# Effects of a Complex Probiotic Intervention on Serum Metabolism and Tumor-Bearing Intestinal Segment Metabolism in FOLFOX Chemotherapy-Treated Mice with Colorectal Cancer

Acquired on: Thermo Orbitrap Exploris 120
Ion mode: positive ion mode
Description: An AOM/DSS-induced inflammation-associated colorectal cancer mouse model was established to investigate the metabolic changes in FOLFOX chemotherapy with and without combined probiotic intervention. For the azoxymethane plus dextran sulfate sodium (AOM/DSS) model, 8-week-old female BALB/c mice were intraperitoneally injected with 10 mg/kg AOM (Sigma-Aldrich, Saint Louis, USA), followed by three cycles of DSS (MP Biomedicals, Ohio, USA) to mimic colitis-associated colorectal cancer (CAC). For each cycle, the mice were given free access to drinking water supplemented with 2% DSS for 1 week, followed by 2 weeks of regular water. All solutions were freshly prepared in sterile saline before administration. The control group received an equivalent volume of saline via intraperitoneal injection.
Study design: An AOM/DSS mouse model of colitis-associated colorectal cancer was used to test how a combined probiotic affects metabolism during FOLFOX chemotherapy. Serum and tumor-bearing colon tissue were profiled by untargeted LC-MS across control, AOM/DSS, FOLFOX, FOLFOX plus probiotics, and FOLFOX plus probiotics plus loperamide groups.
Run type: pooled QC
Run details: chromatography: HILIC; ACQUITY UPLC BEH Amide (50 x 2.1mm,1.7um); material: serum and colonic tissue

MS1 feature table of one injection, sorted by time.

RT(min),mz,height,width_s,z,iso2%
3.38,557.870,1.1e6,3,-,-
3.38,624.929,1.1e6,3,-,-
3.38,812.896,1.1e6,3,-,-
3.38,451.906,1.0e6,4,-,-
3.38,733.856,9.7e5,2,-,-
3.38,894.900,8.3e5,3,-,-
3.38,481.428,8.0e5,3,-,-
3.38,752.874,7.7e5,3,-,-
3.38,897.864,7.6e5,3,-,-
3.38,916.880,6.8e5,3,-,-
3.38,459.921,6.7e5,3,-,-
3.38,542.926,6.3e5,4,-,-
3.38,708.883,6.1e5,3,-,-
3.38,790.888,5.9e5,3,-,-
3.38,734.849,5.2e5,4,-,-
3.38,482.906,4.7e5,4,-,-
3.39,321.986,2.4e6,3,-,-
3.39,422.050,2.1e6,2,-,-
3.39,692.855,1.9e6,3,-,-
3.39,610.852,1.5e6,4,-,-
3.39,216.022,1.5e6,3,-,-
3.39,463.886,1.2e6,3,-,-
3.39,651.853,1.2e6,3,-,-
3.39,626.883,1.1e6,4,-,-
3.39,376.942,9.8e5,5,-,-
3.39,730.892,9.7e5,4,-,-
3.39,564.909,9.4e5,5,-,-
3.39,516.868,9.2e5,3,-,-
3.39,652.845,9.0e5,4,-,-
3.39,648.890,8.8e5,5,-,-
3.39,475.867,7.9e5,3,-,-
3.39,670.872,7.3e5,4,-,-
3.39,345.947,5.8e5,5,-,-
3.39,460.924,5.4e5,4,-,-
3.39,546.883,4.8e5,3,-,-
3.39,442.881,4.7e5,3,-,-
3.39,628.887,4.3e5,3,-,-
3.40,364.008,3.0e6,3,-,-
3.40,216.033,2.4e6,2,-,-
3.40,321.997,1.9e6,3,-,-
3.40,446.011,1.7e6,3,-,-
3.40,210.956,1.7e6,6,-,-
3.40,387.969,1.5e6,3,-,-
3.40,282.005,1.4e6,2,-,-
3.40,551.975,1.3e6,2,-,-
3.40,298.036,1.3e6,2,-,-
3.40,469.972,1.1e6,2,-,-
3.40,493.933,7.1e5,3,-,-
3.40,716.818,4.8e5,3,-,-
3.40,566.888,3.8e5,4,-,-
3.40,732.878,3.2e5,3,-,-
3.40,540.830,3.0e5,3,-,-
3.41,90.055,2.0e6,3,-,-
3.41,528.849,1.5e6,5,-,-
3.41,544.881,1.3e6,5,-,-
3.41,400.903,1.1e6,5,-,-
3.41,133.074,9.3e5,3,-,-
3.41,541.819,6.4e5,3,-,-
3.41,954.686,6.4e5,4,-,-
3.41,588.870,5.3e5,4,-,-
3.41,932.703,5.0e5,4,-,-
3.41,605.792,4.8e5,3,-,-
3.41,499.828,4.1e5,2,-,-
3.41,583.810,3.5e5,3,-,-
3.41,672.852,3.3e5,4,-,-
3.41,930.725,3.0e5,2,-,-
3.41,561.829,2.9e5,2,-,-
3.41,104.999,2.8e5,2,-,-
3.41,462.902,2.8e5,3,-,-
3.41,544.906,2.3e5,3,-,-
3.42,462.877,1.6e6,5,-,-
3.42,552.810,1.2e6,5,1,-
3.42,265.111,9.7e5,11,1,-
3.42,318.900,9.5e5,5,-,-
3.42,634.814,6.5e5,5,-,-
3.42,568.842,6.4e5,5,-,-
3.42,104.107,6.3e5,20,-,-
3.42,506.868,5.2e5,5,-,-
3.42,590.850,4.9e5,4,-,-
3.42,804.758,4.4e5,4,-,-
3.42,144.927,4.3e5,10,-,-
3.42,908.742,4.2e5,3,-,-
3.42,484.885,4.0e5,4,-,-
3.42,802.780,3.6e5,4,-,-
3.42,718.798,3.6e5,4,-,-
3.42,740.780,3.4e5,4,-,-
3.42,826.739,3.3e5,4,-,-
3.42,696.816,3.2e5,3,-,-
3.42,674.836,2.9e5,4,-,-
3.42,625.802,2.9e5,3,-,-
3.42,252.928,2.9e5,5,-,-
3.42,758.813,2.9e5,3,-,-
3.42,910.723,2.7e5,3,-,-
3.42,296.918,2.6e5,3,-,-
3.42,568.868,2.4e5,4,-,-
3.42,813.774,2.4e5,3,-,-
3.42,208.938,2.2e5,5,-,-
3.42,122.071,2.1e5,3,-,-
3.42,749.801,2.0e5,3,-,-
3.42,603.820,1.9e5,3,-,-
3.42,441.891,1.8e5,5,-,-
3.42,742.756,1.8e5,4,-,-
3.42,630.867,1.7e5,3,-,-
3.42,1034.721,1.7e5,4,-,-
3.42,926.781,1.3e5,3,-,-
3.44,424.864,1.4e6,5,-,-
3.44,676.810,9.8e5,5,1,-
3.44,508.847,9.7e5,5,-,-
3.44,530.828,9.4e5,5,-,-
3.44,614.811,8.7e5,5,1,-
3.44,402.882,8.7e5,5,-,-
3.44,654.829,8.4e5,5,1,-
3.44,698.795,8.0e5,5,1,-
3.44,486.864,7.0e5,5,-,-
3.44,120.102,7.0e5,13,-,-
3.44,782.775,6.0e5,5,1,-
3.44,262.981,5.6e5,8,-,-
3.44,658.775,4.6e5,5,-,-
3.44,760.793,4.5e5,4,-,-
3.44,720.775,4.5e5,5,-,-
3.44,464.882,3.2e5,5,-,-
3.44,780.801,3.2e5,4,-,-
3.44,548.865,2.9e5,4,-,-
3.44,729.793,2.2e5,3,-,-
3.44,764.739,2.1e5,3,-,-
3.44,959.759,2.1e5,3,-,-
3.44,526.883,2.0e5,3,-,-
3.44,771.784,1.9e5,3,-,-
3.44,707.810,1.8e5,3,-,-
3.44,335.927,1.7e5,5,-,-
3.44,736.831,1.6e5,3,-,-
3.44,895.785,1.6e5,3,-,-
3.44,332.895,1.1e5,4,-,-
3.45,486.839,1.3e6,5,-,-
3.45,592.829,1.0e6,5,1,-
3.45,176.128,9.8e5,4,-,-
3.45,570.847,9.8e5,5,1,-
3.45,163.110,7.2e5,3,-,-
3.45,103.039,6.5e5,3,-,-
3.45,636.793,6.3e5,5,1,-
3.45,906.774,6.2e5,5,1,-
3.45,716.829,5.6e5,3,1,-
3.45,822.791,5.4e5,5,-,-
3.45,738.811,5.3e5,4,-,-
3.45,102.091,5.1e5,5,-,-
3.45,632.847,5.0e5,4,1,-
3.45,319.895,4.2e5,9,-,-
3.45,884.788,4.1e5,5,-,-
3.45,990.758,4.1e5,3,1,-
3.45,928.755,3.9e5,5,1,-
3.45,125.021,3.9e5,3,-,-
3.45,968.777,3.7e5,3,1,-
3.45,800.811,3.5e5,3,-,-
3.45,266.097,3.2e5,3,-,-
3.45,425.859,3.0e5,7,-,-
3.45,875.775,2.9e5,3,-,-
3.45,844.775,2.9e5,4,-,-
3.45,1012.740,2.9e5,3,-,-
3.45,358.893,2.8e5,5,-,-
3.45,592.803,2.7e5,5,-,-
3.45,1052.760,2.7e5,4,1,-
3.45,1074.742,2.6e5,4,1,-
3.45,1158.725,2.5e5,3,-,-
3.45,1136.743,2.5e5,3,-,-
3.45,1032.749,2.2e5,3,-,-
3.45,937.776,2.1e5,3,-,-
3.45,948.766,2.0e5,3,-,-
3.45,853.793,2.0e5,3,-,-
3.45,727.820,1.9e5,3,-,-
3.45,1096.721,1.9e5,4,-,-
3.45,531.824,1.9e5,4,-,-
3.45,85.028,1.9e5,3,-,-
3.45,1127.721,1.6e5,2,-,-
3.45,685.828,1.4e5,2,-,-
3.45,1001.750,1.4e5,3,-,-
3.45,917.767,1.4e5,4,-,-
3.45,398.887,1.3e5,3,-,-
3.45,250.892,1.3e5,13,-,-
3.45,991.258,1.2e5,3,2,-
3.45,1043.740,1.2e5,3,-,-
3.45,261.131,1.2e5,6,-,-
3.45,1085.731,1.1e5,3,-,-
3.45,792.293,1.0e5,3,-,-
3.45,823.295,8.7e4,3,-,-
3.45,1063.749,8.3e4,3,-,-
3.45,865.284,8.0e4,3,-,-
3.45,611.185,6.8e4,6,-,-
3.45,1023.734,6.8e4,3,-,-
3.46,118.061,4.8e5,6,-,-
3.46,359.888,2.9e5,8,-,-
3.46,356.856,1.2e5,11,-,-
3.46,694.846,1.2e5,3,-,-
3.46,507.863,1.1e5,6,-,-
3.46,368.946,7.6e4,4,-,-
3.47,203.139,3.5e5,3,-,-
3.47,342.191,1.8e5,6,-,-
3.47,290.884,1.6e5,12,-,-
3.47,465.852,1.4e5,6,-,-
3.47,217.105,9.5e4,10,-,-
3.47,686.203,6.9e4,4,-,-
3.48,540.447,6.1e4,15,-,-
3.49,126.103,3.7e5,12,-,-
3.49,198.124,1.3e5,17,-,-
3.49,290.269,8.1e4,15,-,-
3.49,204.134,7.9e4,12,-,-
3.49,109.076,7.2e4,15,-,-
3.49,275.277,7.0e4,15,-,-
3.49,295.129,5.9e4,4,-,-
3.49,78.956,5.7e4,11,-,-
3.50,330.191,1.7e6,3,-,-
3.50,99.055,1.3e6,7,1,-
3.50,288.075,1.3e6,3,-,-
3.50,83.060,8.4e5,4,-,-
3.50,310.057,7.6e5,3,-,-
3.50,76.076,5.5e5,14,-,-
3.50,332.038,4.7e5,3,-,-
3.50,344.207,3.4e5,4,1,-
3.50,270.064,3.4e5,3,-,-
3.50,85.132,2.8e5,14,-,-
3.50,123.055,2.6e5,8,-,-
3.50,204.123,2.5e5,16,-,-
3.50,125.082,1.7e5,13,-,-
3.50,203.053,1.0e5,8,-,-
3.50,126.022,9.9e4,2,-,-
3.50,153.063,9.5e4,10,-,-
3.50,173.128,8.6e4,3,-,-
3.50,188.128,7.9e4,15,-,-
3.50,170.033,7.1e4,5,-,-
3.50,132.083,6.9e4,7,-,-
3.52,130.097,8.3e5,16,-,-
3.52,255.097,4.1e5,9,-,-
3.52,143.082,1.5e5,12,-,-
3.52,75.055,1.3e5,11,-,-
3.52,273.181,7.5e4,3,-,-
3.53,129.066,2.6e6,4,1,-
3.53,175.108,5.2e5,9,-,-
3.53,365.105,4.4e5,3,-,-
3.53,70.065,2.9e5,17,-,-
3.53,197.090,2.4e5,6,-,-
3.53,261.144,1.5e5,7,-,-
3.53,71.060,1.3e5,8,-,-
3.53,199.119,1.1e5,5,-,-
3.54,332.207,5.8e5,3,-,-
3.54,173.103,1.5e5,14,-,-
3.54,99.092,1.3e5,26,-,-
3.54,173.071,1.1e5,16,-,-
3.54,197.140,1.1e5,15,-,-
3.54,340.175,9.4e4,4,-,-
3.54,134.081,8.4e4,13,-,-
3.54,124.087,7.5e4,8,-,-
3.54,142.035,6.1e4,16,-,-
3.56,367.143,5.9e5,3,-,-
3.56,156.102,3.1e5,3,-,-
3.56,143.118,2.7e5,7,-,-
3.56,278.076,2.5e5,10,-,-
3.56,362.217,2.2e5,4,-,-
3.56,145.109,2.2e5,13,-,-
3.56,250.178,1.9e5,14,-,-
3.56,143.093,1.9e5,13,-,-
3.56,188.082,1.5e5,15,-,-
3.56,176.103,1.4e5,11,-,-
3.56,128.082,1.4e5,14,-,-
3.56,160.097,1.3e5,18,-,-
3.56,98.071,1.3e5,16,-,-
3.56,429.210,1.2e5,14,-,-
3.56,190.097,8.8e4,15,-,-
3.56,180.102,8.4e4,5,-,-
3.56,316.187,7.3e4,12,-,-
3.56,142.086,5.9e4,13,-,-
3.57,256.094,8.3e5,8,1,-
3.57,281.150,5.8e5,4,-,-
3.57,190.144,4.4e5,5,-,-
3.57,132.066,2.6e5,15,-,-
3.57,406.132,2.6e5,4,-,-
3.57,111.055,2.5e5,15,-,-
3.57,181.028,1.9e5,81,-,-
3.57,197.103,1.6e5,4,-,-
3.57,127.098,1.5e5,13,-,-
3.57,158.013,1.4e5,85,-,-
3.57,246.133,1.2e5,15,-,-
3.57,231.145,1.2e5,3,-,-
3.57,81.045,9.2e4,15,-,-
3.57,87.055,9.2e4,15,-,-
3.57,137.107,9.1e4,14,-,-
3.57,103.050,8.5e4,12,-,-
3.57,89.071,7.6e4,15,-,-
3.57,165.066,7.1e4,13,-,-
3.57,108.056,6.6e4,16,-,-
3.57,155.045,5.9e4,14,-,-
3.58,121.079,2.0e5,6,-,-
3.58,114.077,1.3e5,10,-,-
3.58,85.076,1.1e5,17,-,-
3.58,125.107,7.8e4,15,-,-
3.58,158.165,6.4e4,14,-,-
3.58,139.123,6.1e4,14,-,-
3.60,263.077,3.2e6,3,1,-
3.60,117.066,1.1e6,7,-,-
3.60,160.108,1.0e6,4,-,-
3.60,122.076,6.1e5,6,-,-
3.60,204.003,2.8e5,3,-,-
3.60,88.022,2.7e5,5,-,-
3.60,170.025,2.5e5,4,-,-
3.60,120.011,2.1e5,4,-,-
3.60,102.066,1.6e5,12,-,-
3.60,215.139,1.5e5,4,-,-
3.60,74.006,1.3e5,3,-,-
3.60,194.102,1.1e5,4,-,-
3.60,179.118,1.1e5,15,-,-
3.60,192.102,8.4e4,3,-,-
3.60,201.123,7.7e4,5,-,-
3.60,164.029,7.5e4,15,-,-
3.60,338.342,6.9e4,17,-,-
3.60,198.113,6.6e4,5,-,-
3.60,200.103,6.2e4,3,-,-
3.61,279.051,5.7e5,3,-,-
3.61,276.126,1.5e5,3,-,-
3.61,358.186,1.1e5,3,-,-
3.61,266.173,1.0e5,14,-,-
3.61,125.071,9.6e4,15,-,-
3.61,185.998,8.3e4,3,-,-
3.61,158.154,7.0e4,16,-,-
3.62,112.087,2.7e6,9,1,-
3.62,330.191,2.6e6,3,1,-
3.62,104.071,1.2e6,3,-,-
3.62,114.066,5.8e5,17,-,-
3.62,87.044,3.6e5,3,-,-
3.62,95.060,3.3e5,8,-,-
3.62,86.060,3.3e5,4,-,-
3.62,202.071,2.4e5,3,-,-
3.62,214.112,1.0e5,11,-,-
3.62,141.077,8.9e4,14,-,-
3.62,351.182,6.3e4,12,-,-
3.63,93.082,2.9e6,4,1,-
3.63,92.098,2.3e6,4,-,-
3.63,84.044,1.1e6,2,-,-
3.63,203.114,7.0e5,4,-,-
3.63,276.155,5.4e5,2,-,-
3.63,140.002,4.0e5,101,-,-
3.63,659.337,2.7e5,2,-,-
3.63,157.061,1.1e5,8,-,-
3.63,76.039,9.8e4,11,-,-
3.63,209.128,9.1e4,4,-,-
3.65,241.155,2.7e6,3,1,-
3.65,283.083,1.8e6,4,-,-
3.65,120.066,1.4e6,11,1,-
3.65,244.075,1.0e6,3,-,-
3.65,174.087,1.0e6,8,1,-
3.65,166.053,5.9e5,8,-,-
3.65,220.106,5.9e5,4,-,-
3.65,261.102,5.7e5,3,-,-
3.65,231.170,5.5e5,3,-,-
3.65,299.058,3.6e5,3,-,-
3.65,281.150,3.4e5,4,-,-
3.65,216.134,2.3e5,5,-,-
3.65,314.160,2.2e5,3,-,-
3.65,189.123,1.8e5,4,-,-
3.65,236.080,1.7e5,3,-,-
3.65,217.155,1.5e5,3,-,-
3.65,106.086,1.1e5,14,-,-
3.65,131.081,9.4e4,13,-,-
3.65,145.097,7.4e4,8,-,-
3.65,98.060,5.8e4,13,-,-
3.66,253.015,2.4e5,5,-,-
3.66,184.133,2.1e5,7,-,-
3.66,132.113,2.1e5,5,-,-
3.66,115.087,1.6e5,6,-,-
3.66,318.986,1.3e5,5,-,-
3.66,228.196,1.2e5,13,-,-
3.66,379.008,1.0e5,5,-,-
3.66,157.083,7.9e4,13,-,-
3.66,139.062,7.8e4,13,-,-
3.66,202.180,7.1e4,17,-,-
3.66,96.056,6.4e4,14,-,-
3.66,171.076,6.0e4,13,-,-
3.66,226.180,5.9e4,12,-,-
3.67,171.113,1.4e5,5,-,-
3.67,166.086,1.2e5,12,-,-
3.67,257.161,7.7e4,5,-,-
3.67,400.990,6.9e4,5,-,-
3.67,145.061,6.5e4,6,-,-
3.67,280.162,5.9e4,14,-,-
3.69,262.128,6.2e5,3,-,-
3.69,297.144,3.6e5,3,-,-
3.69,188.035,1.9e5,6,-,-
3.69,661.333,1.6e5,3,2,-
3.69,288.087,1.1e5,7,-,-
3.69,186.149,9.8e4,4,-,-
3.69,205.086,9.5e4,35,-,-
3.70,176.128,2.0e6,3,-,-
3.70,191.040,1.7e6,6,1,-
3.70,185.032,1.0e6,6,1,7
3.70,101.071,6.3e5,7,-,-
3.70,156.077,5.8e5,6,-,-
3.70,151.048,5.5e5,6,-,-
3.70,152.032,4.7e5,6,-,-
3.70,359.124,3.9e5,5,-,-
3.70,174.149,2.8e5,3,-,-
3.70,182.081,2.3e5,3,-,-
3.70,213.022,1.6e5,5,-,-
3.70,133.097,1.3e5,5,-,-
